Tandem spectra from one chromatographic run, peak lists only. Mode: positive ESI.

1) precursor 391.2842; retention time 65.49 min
# major, above 15% of base peak
113.0371 / 148.9275 / 166.9353 / 260.9678 / 279.1404 / 294.3003
# minor, below 15%
373.2959

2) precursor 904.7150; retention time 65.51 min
# major, above 15% of base peak
183.9697 / 844.6507 / 845.7214 / 886.9516
# minor, below 15%
520.5435 / 592.5568 / 605.6615 / 709.2880 / 710.5627 / 711.5226 / 721.7779 / 822.6147 / 843.7112 / 846.7333 / 861.7412 / 886.1755 / 887.8315

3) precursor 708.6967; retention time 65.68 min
# major, above 15% of base peak
632.6394 / 650.6639 / 663.5138 / 690.7007 / 691.6782
# minor, below 15%
184.0436 / 411.4256 / 563.6563 / 580.4217 / 582.4705 / 585.8585 / 607.5364 / 648.5664 / 652.0405 / 652.7257 / 653.5408 / 662.6635 / 667.2297 / 673.6546 / 689.6237 / 693.4971

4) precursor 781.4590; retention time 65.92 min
# major, above 15% of base peak
340.0034 / 389.3947 / 407.3817 / 764.4800
# minor, below 15%
656.7119 / 763.8597

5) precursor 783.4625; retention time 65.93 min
# major, above 15% of base peak
146.9820 / 184.0736 / 577.5196 / 578.5206 / 599.5016 / 600.5061 / 723.4939 / 724.4981
# minor, below 15%
92.9699 / 95.0855 / 130.1199 / 147.1419 / 164.0083 / 277.2570 / 320.6993 / 619.6136 / 636.1953 / 658.6402 / 739.5700

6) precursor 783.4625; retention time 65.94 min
# major, above 15% of base peak
407.4188 / 408.4304 / 409.4649 / 723.5862 / 724.7047 / 766.5718
# minor, below 15%
184.0109 / 340.0952 / 341.0229 / 342.0432 / 389.4778 / 599.5799 / 600.7200 / 658.7708 / 659.9291 / 739.6650 / 740.7012 / 764.6610 / 765.7171

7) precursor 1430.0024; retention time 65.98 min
# major, above 15% of base peak
554.7091 / 575.7886 / 576.8936 / 577.5868 / 604.7448 / 614.7302 / 618.6377 / 691.3662 / 822.6929 / 826.6737 / 842.0162 / 844.5709 / 845.2023 / 846.5165 / 849.4518 / 850.5339 / 851.5492 / 852.6304 / 854.6111 / 878.4775 / 881.6198 / 882.8125 / 1001.2660 / 1119.6775 / 1150.1216 / 1152.7194 / 1162.9802 / 1344.2069 / 1345.1241 / 1355.1832 / 1367.4646 / 1370.2086 / 1384.2794 / 1394.4039 / 1411.3472 / 1412.1805

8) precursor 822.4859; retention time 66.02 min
# major, above 15% of base peak
183.9935 / 763.6795
# minor, below 15%
698.7294 / 724.6746 / 762.8530 / 779.6916 / 804.0399 / 804.9009

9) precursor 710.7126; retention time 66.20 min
# major, above 15% of base peak
411.4038 / 437.4778 / 439.4457 / 465.4959 / 467.5333 / 493.5009 / 521.6191 / 549.5805 / 652.7505 / 692.6086 / 693.7517 / 710.7181
# minor, below 15%
227.2357 / 283.3120 / 297.2184 / 311.3364 / 325.3369 / 339.0875 / 353.3170 / 367.3918 / 423.5009 / 564.7719 / 565.7064 / 586.6092 / 622.8810 / 633.9432 / 635.7800 / 647.9348 / 650.6539 / 654.6680 / 655.7711 / 664.9623 / 665.8033 / 674.9504 / 682.1381 / 698.9628

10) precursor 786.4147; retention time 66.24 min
# major, above 15% of base peak
183.9626 / 392.3123 / 395.3663 / 420.3824 / 448.3630 / 474.3765 / 768.7112
# minor, below 15%
339.3259 / 364.2569 / 367.4304 / 423.3925 / 476.4113 / 645.6732 / 726.6602 / 767.8307

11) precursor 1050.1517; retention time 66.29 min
# major, above 15% of base peak
524.5775 / 525.5808 / 526.5839

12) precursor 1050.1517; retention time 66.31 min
# major, above 15% of base peak
524.6923 / 525.6148 / 526.5645

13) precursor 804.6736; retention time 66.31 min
# major, above 15% of base peak
184.0735 / 185.0771
# minor, below 15%
186.0779 / 804.6774

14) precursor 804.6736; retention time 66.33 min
# major, above 15% of base peak
183.9705 / 184.9459
# minor, below 15%
185.9314 / 605.6987 / 663.6186

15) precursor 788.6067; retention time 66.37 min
# major, above 15% of base peak
184.0190 / 647.7334
# minor, below 15%
392.3499 / 393.3713 / 603.6281 / 769.9245 / 770.8735

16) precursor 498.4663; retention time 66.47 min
# major, above 15% of base peak
438.4656 / 479.9000 / 480.5488 / 481.4725

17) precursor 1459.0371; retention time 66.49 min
# major, above 15% of base peak
583.5664 / 604.6595 / 623.7233 / 637.8414 / 641.5703 / 840.6733 / 849.5531 / 851.4434 / 853.6145 / 857.6071 / 858.6277 / 865.7050 / 875.5957 / 876.7228 / 881.6030 / 883.6094 / 885.7997 / 1093.2621 / 1168.4214 / 1217.1031 / 1242.2906 / 1397.3578 / 1415.4202 / 1440.2811 / 1441.6788 / 1443.0181
# minor, below 15%
561.6708 / 850.5940 / 879.7693 / 1099.0453 / 1199.3271 / 1212.6395 / 1355.1532 / 1364.7152 / 1422.7643 / 1440.9155

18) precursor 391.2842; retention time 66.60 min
# major, above 15% of base peak
113.0271 / 148.9525 / 166.9495 / 261.1272 / 279.1225
# minor, below 15%
71.0663 / 331.2425 / 373.3426

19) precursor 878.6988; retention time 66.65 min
# major, above 15% of base peak
183.9684 / 604.6943 / 818.7199 / 819.7119
# minor, below 15%
551.6208 / 737.7747 / 835.6107 / 860.9814

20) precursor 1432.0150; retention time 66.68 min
# major, above 15% of base peak
413.3576 / 414.3044 / 575.7649 / 576.5209 / 603.6896 / 811.6891 / 823.8252 / 840.6489 / 857.6487 / 879.7560 / 882.5135 / 906.8743 / 907.8730 / 913.8596 / 1022.2252 / 1080.0958 / 1089.3583 / 1105.1903 / 1155.0997 / 1169.7158 / 1234.9431 / 1299.3584 / 1357.1145 / 1387.2689 / 1413.3875 / 1414.5273
# minor, below 15%
604.8463 / 825.5828 / 856.7716 / 1092.0604 / 1274.2711 / 1379.4354

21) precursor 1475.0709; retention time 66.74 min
# major, above 15% of base peak
603.6957 / 853.5444 / 854.5981 / 871.5835 / 872.5752 / 874.6052 / 880.9037 / 881.6420 / 882.6801 / 899.6171 / 900.6981
# minor, below 15%
575.5395 / 576.7003 / 577.5870 / 599.4446 / 601.6547 / 602.7284 / 604.6746 / 746.7040 / 849.6061 / 855.6217 / 856.6370 / 870.5369 / 873.6113 / 875.5952 / 876.7012 / 879.6648 / 897.5720 / 898.6470 / 1192.7948 / 1221.0128 / 1457.2695

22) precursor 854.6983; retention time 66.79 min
# major, above 15% of base peak
183.9549 / 795.6945
# minor, below 15%
713.8383 / 794.6558 / 811.7271 / 836.9287

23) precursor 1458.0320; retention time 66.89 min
# major, above 15% of base peak
576.6604 / 577.6259 / 589.6067 / 601.7557 / 602.7032 / 604.6575 / 729.9152 / 770.8918 / 831.5989 / 839.6670 / 850.5155 / 851.6279 / 852.6592 / 853.6536 / 855.4059 / 857.7035 / 869.8940 / 879.6010 / 880.7600 / 881.7946 / 883.6259 / 951.9064 / 1002.9401 / 1080.1965 / 1176.2461 / 1197.7177 / 1232.2794 / 1258.4677 / 1273.0623 / 1363.3812 / 1382.2058 / 1395.5021 / 1429.4620 / 1439.4958 / 1440.5360 / 1441.1467

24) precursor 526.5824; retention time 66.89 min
# major, above 15% of base peak
526.5833
# minor, below 15%
268.3002 / 269.3036 / 270.3070 / 272.2951 / 273.2985 / 296.3315 / 297.3349 / 298.3382 / 300.3266 / 301.3296 / 507.5696 / 508.5730

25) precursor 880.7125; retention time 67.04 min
# major, above 15% of base peak
183.9883 / 604.6503 / 605.6757 / 739.7993 / 821.7755
# minor, below 15%
184.9693 / 577.5934 / 578.6345 / 579.6302 / 580.6507 / 581.5586 / 592.6125 / 603.6323 / 697.7383 / 798.6929 / 820.7938 / 861.8586 / 862.8699 / 863.7769

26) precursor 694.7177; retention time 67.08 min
# major, above 15% of base peak
631.7368 / 636.6857 / 676.6536 / 677.6642
# minor, below 15%
184.0463 / 229.1264 / 243.3054 / 309.3258 / 327.2748 / 339.3889 / 369.4491 / 383.3955 / 467.3422 / 565.7126 / 579.5370 / 581.5496 / 587.5904 / 597.4449 / 618.4252 / 634.6182 / 637.3088 / 648.7544 / 649.5888 / 658.6243 / 659.6716 / 662.7769 / 686.2405

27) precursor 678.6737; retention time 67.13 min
# major, above 15% of base peak
113.0949 / 121.9828 / 184.0733 / 292.2963 / 310.3094 / 312.3255 / 328.3225 / 651.5707 / 660.7107
# minor, below 15%
96.9176 / 172.0198 / 175.2178 / 245.8529 / 291.9441 / 415.3947 / 454.0085 / 569.1381 / 570.2671 / 603.7228 / 638.2365 / 652.3032 / 664.0105

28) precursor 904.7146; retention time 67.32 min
# major, above 15% of base peak
183.9590 / 605.5582 / 629.6556 / 844.7538 / 845.6934 / 886.8691 / 887.8057
# minor, below 15%
309.2536 / 520.4965 / 549.8796 / 577.5886 / 578.7086 / 579.5353 / 592.6334 / 594.6317 / 603.5729 / 620.9292 / 622.1910 / 648.7452 / 649.4617 / 719.8986 / 721.6884 / 763.8084 / 822.7337 / 844.1276 / 861.7931 / 869.0834 / 870.0244 / 873.0003 / 886.0061

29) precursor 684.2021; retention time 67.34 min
# major, above 15% of base peak
149.0450 / 221.0846 / 225.0431 / 281.0514 / 285.0103 / 341.0179 / 355.0705 / 359.0289 / 400.9853 / 429.0888
# minor, below 15%
147.0658 / 167.0558 / 207.0328 / 223.0641 / 239.0955 / 266.9994 / 295.1035 / 299.0621 / 418.9948 / 475.0030 / 489.0557

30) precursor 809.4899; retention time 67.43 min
# major, above 15% of base peak
435.5034
# minor, below 15%
340.0598 / 791.0600 / 791.9968 / 792.6321

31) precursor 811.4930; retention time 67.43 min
# major, above 15% of base peak
342.0687 / 418.4516 / 419.4814 / 435.3994 / 436.5082 / 437.5307 / 751.5500 / 752.6141 / 794.4530
# minor, below 15%
183.9847 / 291.3095 / 323.3109 / 340.0419 / 341.1371 / 628.5540 / 753.7119 / 767.7483 / 793.1550

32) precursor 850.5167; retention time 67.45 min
# major, above 15% of base peak
146.9818 / 184.0734 / 645.6184 / 667.6002 / 791.5925
# minor, below 15%
97.1012

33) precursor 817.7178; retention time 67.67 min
# major, above 15% of base peak
183.9673 / 676.7512 / 817.7184
# minor, below 15%
184.9198 / 675.7606 / 693.7836 / 799.7755

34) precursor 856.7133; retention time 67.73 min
# major, above 15% of base peak
183.9907
# minor, below 15%
184.9771 / 715.7776 / 838.8635

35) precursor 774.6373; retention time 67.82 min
# major, above 15% of base peak
184.0147 / 538.6854
# minor, below 15%
390.3942 / 633.7691 / 731.6663 / 755.9193 / 756.8378

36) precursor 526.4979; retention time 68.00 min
# major, above 15% of base peak
526.4988
# minor, below 15%
507.5695

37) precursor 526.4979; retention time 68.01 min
# major, above 15% of base peak
525.7877 / 526.6302

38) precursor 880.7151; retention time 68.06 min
# major, above 15% of base peak
184.0066 / 605.6737 / 820.7753 / 821.7549 / 837.7529
# minor, below 15%
553.5869 / 579.5695 / 581.6271 / 607.6303 / 697.8138 / 739.8786 / 819.8423 / 863.1710 / 863.9246

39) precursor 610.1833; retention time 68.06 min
# major, above 15% of base peak
149.0450 / 221.0846 / 281.0513 / 285.0100 / 299.0622 / 355.0704 / 400.9849
# minor, below 15%
147.0658 / 239.0953 / 266.9992 / 300.3265 / 301.3295 / 344.9769 / 415.0374 / 418.9953

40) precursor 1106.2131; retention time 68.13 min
# major, above 15% of base peak
552.6089 / 553.6118 / 554.6147
# minor, below 15%
296.3315 / 297.3349 / 555.6160

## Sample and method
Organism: Homo sapiens
MS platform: LTQ Orbitrap Velos
Preparation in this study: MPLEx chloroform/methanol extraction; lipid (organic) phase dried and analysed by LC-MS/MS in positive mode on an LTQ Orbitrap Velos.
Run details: treatment: MERS-CoV delta16 mutant infection; material: Calu-3 2B4 cells; time: 18 hours; method: lipidomics, positive mode
Title: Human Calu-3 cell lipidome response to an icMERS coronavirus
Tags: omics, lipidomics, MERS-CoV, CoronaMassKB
